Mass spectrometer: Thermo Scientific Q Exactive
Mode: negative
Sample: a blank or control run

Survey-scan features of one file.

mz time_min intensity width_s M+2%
249.126 1.02 7.6e5 5 -
248.130 1.02 1.8e5 5 -
285.103 1.03 2.6e5 4 -
260.017 1.03 2.3e5 8 -
146.063 1.05 2.7e5 12 -
223.044 1.05 2.2e5 12 -
224.040 1.06 8.1e5 13 -
116.973 1.12 2.3e5 2 -
302.018 1.14 3.3e5 25 -
210.932 1.35 1.8e5 47 -
208.935 1.41 4.5e5 48 -
198.954 1.46 3.8e5 44 -
144.975 1.65 2.1e5 34 -
181.009 1.68 4.0e5 38 -
276.931 1.68 3.6e5 40 -
100.986 1.68 3.0e5 34 -
195.906 1.68 2.1e5 67 -
236.953 1.68 1.9e5 72 -
194.906 1.69 1.3e6 68 -
135.971 1.69 1.1e6 53 -
172.958 1.69 1.1e6 47 -
118.005 1.69 9.3e5 49 -
196.994 1.69 3.8e5 44 -
154.947 1.69 2.9e5 68 -
336.898 1.69 2.6e5 43 -
258.921 1.69 2.6e5 40 -
165.020 1.69 2.1e5 47 -
272.883 1.69 1.8e5 61 -
144.045 1.70 3.5e5 55 -
166.016 1.70 2.0e5 50 -
146.966 1.71 6.1e5 2 -
85.004 1.71 5.0e5 1 -
235.953 1.71 4.2e5 32 -
103.015 1.71 2.6e5 1 -
180.088 1.77 4.1e6 40 1
100.004 1.79 3.0e5 51 -
71.013 1.81 1.9e5 37 -
92.975 1.82 3.8e5 33 -
134.047 1.83 3.2e6 22 -
115.040 1.83 7.5e5 36 -
